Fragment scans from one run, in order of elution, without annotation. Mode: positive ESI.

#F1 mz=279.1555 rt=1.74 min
'77.040': 7,
'98.976': 100,
'108.044': 7,
'116.985': 18,
'120.082': 7,
'124.088': 8,
'136.935': 9,
'145.076': 13,
'156.015': 7,
'159.007': 14

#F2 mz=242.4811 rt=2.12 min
'70.065': 19,
'86.098': 7,
'98.976': 100,
'110.073': 6,
'141.103': 13,
'158.995': 5,
'166.096': 5,
'193.145': 7,
'195.109': 7,
'213.086': 12

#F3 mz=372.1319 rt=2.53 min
'120.082': 3,
'129.102': 4,
'182.082': 6,
'210.078': 57,
'211.086': 100,
'212.089': 12,
'243.061': 4,
'310.102': 3,
'357.106': 4,
'372.131': 40

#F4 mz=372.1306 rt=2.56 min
'70.066': 4,
'182.084': 9,
'197.162': 4,
'209.070': 6,
'210.078': 62,
'211.085': 100,
'212.089': 14,
'252.094': 8,
'282.077': 4,
'372.131': 47

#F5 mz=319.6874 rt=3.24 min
'139.088': 8,
'144.079': 100,
'151.119': 7,
'160.991': 16,
'179.001': 20,
'208.147': 7,
'219.111': 17,
'236.139': 27,
'237.146': 8,
'264.137': 7

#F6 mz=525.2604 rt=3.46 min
'186.092': 11,
'212.070': 5,
'227.059': 7,
'282.077': 13,
'310.108': 72,
'311.107': 11,
'464.217': 6,
'479.218': 100,
'480.222': 36,
'525.260': 46

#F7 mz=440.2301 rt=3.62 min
'209.071': 21,
'210.079': 100,
'211.086': 19,
'236.096': 20,
'282.102': 21,
'391.115': 23,
'422.222': 71,
'423.150': 27,
'423.223': 24,
'440.230': 92

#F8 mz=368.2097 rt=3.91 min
'182.083': 11,
'197.072': 19,
'210.077': 100,
'211.085': 22,
'212.092': 9,
'236.095': 10,
'282.099': 36,
'350.199': 25,
'353.184': 10,
'368.210': 50

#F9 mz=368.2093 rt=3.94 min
'197.071': 14,
'209.070': 20,
'210.079': 100,
'211.083': 37,
'236.097': 22,
'279.115': 14,
'282.099': 27,
'297.123': 14,
'350.201': 24,
'368.210': 86

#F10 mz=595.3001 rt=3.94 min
'310.107': 100,
'395.162': 38,
'466.221': 78,
'505.273': 24,
'549.258': 63,
'550.275': 21,
'551.231': 76,
'551.316': 19,
'552.231': 19,
'595.303': 68

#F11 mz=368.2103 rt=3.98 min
'182.085': 21,
'197.070': 12,
'210.078': 100,
'211.087': 32,
'236.095': 20,
'282.098': 25,
'297.123': 23,
'335.176': 13,
'350.198': 27,
'368.210': 56

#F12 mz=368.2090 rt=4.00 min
'182.085': 17,
'210.079': 100,
'211.084': 38,
'236.093': 17,
'251.118': 16,
'282.099': 41,
'297.124': 27,
'350.199': 34,
'353.186': 20,
'368.209': 96

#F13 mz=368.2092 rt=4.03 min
'182.084': 27,
'210.079': 100,
'211.085': 28,
'236.096': 19,
'282.099': 36,
'297.120': 34,
'350.199': 30,
'351.200': 15,
'353.185': 24,
'368.210': 80

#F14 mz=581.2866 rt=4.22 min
'310.104': 13,
'311.114': 6,
'352.115': 6,
'421.186': 6,
'491.255': 9,
'535.244': 100,
'536.250': 43,
'537.248': 10,
'549.264': 6,
'581.286': 32

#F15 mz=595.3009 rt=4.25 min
'211.087': 7,
'266.079': 5,
'310.107': 80,
'311.111': 10,
'420.184': 15,
'454.090': 6,
'505.269': 31,
'549.259': 100,
'550.264': 21,
'595.300': 64

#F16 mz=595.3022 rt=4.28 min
'310.107': 88,
'311.108': 15,
'420.184': 21,
'466.224': 9,
'505.268': 37,
'506.271': 17,
'549.258': 100,
'550.266': 51,
'551.267': 15,
'595.304': 68

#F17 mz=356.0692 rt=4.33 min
'179.059': 30,
'207.055': 100,
'208.061': 16,
'219.023': 35,
'225.066': 20,
'237.034': 70,
'244.040': 31,
'245.036': 10,
'253.044': 19,
'255.044': 11

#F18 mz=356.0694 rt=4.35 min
'181.075': 16,
'207.055': 100,
'208.059': 15,
'211.086': 11,
'219.022': 57,
'225.066': 15,
'237.035': 32,
'244.038': 29,
'253.045': 35,
'256.963': 14

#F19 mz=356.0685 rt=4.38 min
'179.061': 28,
'181.078': 12,
'207.054': 100,
'208.058': 18,
'219.022': 45,
'225.064': 12,
'237.033': 36,
'244.039': 22,
'253.044': 33,
'255.043': 11

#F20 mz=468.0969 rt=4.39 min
'207.054': 16,
'208.058': 3,
'219.023': 9,
'225.066': 7,
'237.035': 5,
'244.039': 12,
'247.047': 100,
'253.043': 13,
'255.044': 3,
'263.013': 7

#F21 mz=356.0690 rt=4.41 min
'179.060': 18,
'207.054': 100,
'208.059': 21,
'219.022': 58,
'220.027': 13,
'225.067': 14,
'237.033': 43,
'244.038': 25,
'253.045': 37,
'255.045': 17

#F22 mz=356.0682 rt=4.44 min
'179.061': 22,
'207.055': 100,
'208.057': 10,
'219.022': 60,
'220.026': 9,
'225.065': 8,
'237.033': 48,
'244.040': 17,
'253.045': 29,
'255.044': 11

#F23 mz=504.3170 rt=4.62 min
'166.122': 14,
'168.138': 9,
'184.133': 18,
'240.159': 22,
'258.169': 100,
'259.173': 16,
'314.194': 8,
'332.206': 50,
'333.210': 10,
'504.316': 95

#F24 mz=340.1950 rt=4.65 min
'79.058': 17,
'91.058': 12,
'188.119': 25,
'210.079': 100,
'211.086': 50,
'222.134': 23,
'251.115': 22,
'254.142': 15,
'256.963': 14,
'280.192': 17

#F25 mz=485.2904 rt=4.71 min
'209.132': 18,
'227.141': 15,
'319.242': 19,
'337.254': 46,
'338.260': 26,
'355.261': 12,
'412.284': 100,
'413.288': 45,
'430.299': 19,
'470.288': 30

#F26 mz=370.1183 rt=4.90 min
'162.056': 27,
'163.058': 6,
'174.054': 84,
'175.058': 10,
'197.070': 87,
'198.074': 8,
'209.070': 100,
'210.074': 6,
'352.109': 26,
'370.117': 13

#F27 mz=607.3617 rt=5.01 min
'210.079': 14,
'211.086': 6,
'224.167': 2,
'286.167': 2,
'363.177': 2,
'405.237': 2,
'536.278': 3,
'592.337': 6,
'593.343': 2,
'607.361': 100

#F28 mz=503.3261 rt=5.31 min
'242.153': 8,
'244.169': 100,
'245.172': 15,
'246.175': 2,
'260.164': 75,
'261.168': 17

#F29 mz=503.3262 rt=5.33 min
'242.153': 8,
'244.169': 100,
'245.172': 16,
'260.164': 75,
'261.167': 13

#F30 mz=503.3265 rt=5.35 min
'242.153': 7,
'244.169': 100,
'245.172': 17,
'260.164': 80,
'261.167': 13

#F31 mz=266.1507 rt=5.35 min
'159.067': 100,
'160.075': 12,
'172.075': 26,
'183.066': 17,
'184.075': 40,
'196.075': 37,
'197.084': 18,
'198.091': 19,
'199.100': 20,
'266.152': 36

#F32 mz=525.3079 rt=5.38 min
'242.153': 9,
'244.168': 70,
'245.171': 8,
'260.163': 10,
'264.135': 8,
'266.151': 100,
'267.155': 15,
'282.146': 47,
'283.148': 9,
'284.164': 95

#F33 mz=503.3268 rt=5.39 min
'242.153': 4,
'244.169': 100,
'245.172': 17,
'260.164': 81,
'261.167': 13

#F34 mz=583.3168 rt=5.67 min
'268.096': 22,
'269.099': 4,
'270.185': 100,
'271.187': 19,
'314.138': 4

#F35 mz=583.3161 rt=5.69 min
'268.097': 22,
'269.099': 4,
'270.184': 100,
'271.187': 19,
'314.138': 5,
'336.118': 2

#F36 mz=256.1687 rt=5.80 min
'146.060': 17,
'159.068': 98,
'172.075': 39,
'175.062': 33,
'184.075': 38,
'185.082': 25,
'186.054': 100,
'186.090': 11,
'188.070': 11,
'256.169': 69

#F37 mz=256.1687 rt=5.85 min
'146.060': 10,
'159.068': 100,
'172.075': 42,
'173.083': 9,
'175.063': 24,
'184.075': 52,
'185.082': 34,
'186.054': 63,
'186.090': 13,
'256.169': 78

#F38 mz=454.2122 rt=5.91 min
'146.061': 10,
'197.070': 14,
'198.073': 5,
'211.049': 15,
'242.154': 5,
'244.169': 100,
'245.171': 27,
'258.149': 6,
'422.223': 8,
'454.214': 35

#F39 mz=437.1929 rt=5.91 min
'181.170': 5,
'185.159': 4,
'209.072': 7,
'210.078': 9,
'211.086': 18,
'279.107': 4,
'289.011': 23,
'366.218': 5,
'378.228': 5,
'437.195': 100

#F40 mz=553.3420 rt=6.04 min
'268.168': 100,
'269.172': 18,
'270.184': 24,
'271.188': 2,
'286.179': 91,
'287.183': 17

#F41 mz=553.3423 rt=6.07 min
'268.169': 100,
'269.173': 20,
'270.184': 21,
'271.189': 4,
'284.164': 3,
'286.180': 94,
'287.183': 18,
'290.152': 2

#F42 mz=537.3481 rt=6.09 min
'268.169': 100,
'269.173': 22,
'270.185': 82,
'271.188': 13

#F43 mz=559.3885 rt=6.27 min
'270.184': 36,
'271.188': 8,
'272.200': 100,
'273.203': 19,
'288.195': 93,
'289.198': 20

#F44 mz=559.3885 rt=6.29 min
'270.185': 42,
'271.188': 10,
'272.200': 100,
'273.203': 19,
'288.195': 93,
'289.198': 19

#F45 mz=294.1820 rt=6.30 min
'159.068': 100,
'172.075': 98,
'173.084': 34,
'184.076': 33,
'185.083': 24,
'186.090': 6,
'198.093': 19,
'210.089': 13,
'211.098': 7,
'294.182': 43

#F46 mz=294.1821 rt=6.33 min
'159.068': 100,
'160.074': 9,
'172.074': 25,
'183.067': 16,
'184.074': 41,
'185.081': 26,
'198.091': 25,
'210.090': 20,
'211.097': 17,
'294.184': 30

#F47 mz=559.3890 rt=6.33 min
'270.185': 44,
'271.188': 10,
'272.200': 100,
'273.204': 18,
'274.207': 2,
'288.195': 76,
'289.199': 15,
'292.167': 31,
'293.168': 3,
'294.183': 11

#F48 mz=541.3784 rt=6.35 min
'270.185': 93,
'271.188': 19,
'272.200': 100,
'273.203': 15

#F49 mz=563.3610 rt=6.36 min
'211.086': 8,
'270.185': 100,
'271.188': 13,
'272.201': 42,
'292.166': 87,
'293.170': 32,
'294.183': 94,
'295.186': 19,
'296.200': 83,
'310.179': 7

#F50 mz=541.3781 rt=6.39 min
'211.088': 4,
'244.169': 5,
'261.107': 2,
'261.176': 3,
'270.185': 94,
'271.189': 20,
'272.201': 100,
'273.204': 18,
'286.179': 8,
'500.327': 2

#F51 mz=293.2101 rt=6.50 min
'159.067': 45,
'168.082': 13,
'172.074': 18,
'183.068': 7,
'184.075': 92,
'185.083': 100,
'210.093': 12,
'211.098': 11,
'219.100': 7,
'293.210': 7

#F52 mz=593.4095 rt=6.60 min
'185.082': 4,
'296.200': 100,
'297.204': 22,
'298.216': 67,
'299.219': 13

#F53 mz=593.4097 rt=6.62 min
'185.083': 6,
'296.200': 100,
'297.203': 24,
'298.216': 83,
'299.219': 15

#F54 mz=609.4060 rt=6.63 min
'185.085': 4,
'296.201': 76,
'297.204': 15,
'298.216': 79,
'299.220': 12,
'313.235': 20,
'314.211': 100,
'315.216': 19,
'318.183': 6,
'607.364': 7

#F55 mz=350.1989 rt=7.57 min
'182.086': 9,
'197.073': 11,
'210.078': 100,
'211.083': 28,
'236.094': 21,
'251.119': 12,
'279.114': 14,
'335.175': 15,
'336.181': 8,
'350.199': 53

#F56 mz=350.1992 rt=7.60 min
'182.083': 44,
'197.070': 17,
'210.079': 100,
'211.085': 33,
'223.088': 21,
'236.094': 36,
'251.122': 26,
'279.114': 24,
'335.177': 26,
'350.199': 88

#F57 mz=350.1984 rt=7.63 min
'182.083': 24,
'210.078': 100,
'211.083': 23,
'223.085': 13,
'236.094': 18,
'251.119': 13,
'252.121': 13,
'279.112': 28,
'335.176': 23,
'350.199': 61

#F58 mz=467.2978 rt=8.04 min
'155.068': 6,
'211.131': 4,
'297.167': 25,
'298.170': 8,
'307.187': 4,
'325.198': 25,
'326.205': 7,
'335.220': 8,
'353.230': 8,
'467.297': 100

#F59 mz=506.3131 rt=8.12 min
'207.055': 25,
'210.078': 31,
'211.085': 18,
'212.093': 13,
'225.064': 14,
'226.072': 16,
'295.227': 14,
'469.285': 13,
'487.296': 19,
'506.314': 100

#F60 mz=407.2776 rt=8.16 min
'120.081': 7,
'121.095': 7,
'182.082': 8,
'197.074': 10,
'210.078': 7,
'211.083': 11,
'212.095': 7,
'323.198': 8,
'391.279': 7,
'407.275': 100

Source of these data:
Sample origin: Pseudomonas aeruginosa
Acquired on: impact
Study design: Pseudomonas aeruginosa PAO1 was grown statically for 72 h in nine artificial sputum media formulations and LB to compare secondary metabolite production. Each medium had growth wells and cell-free control wells. A follow-up compared SCFM1 with SCFM1 plus porcine gastric mucin.
Setting: static 24-well plate, 37 C
Porcine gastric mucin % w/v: 0.5
Time: 72 h
Strain: PAO1
Medium: Romling artificial sputum medium
Project: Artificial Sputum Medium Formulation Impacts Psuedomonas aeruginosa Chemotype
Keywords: artificial sputum medium, ASM, Biofilm
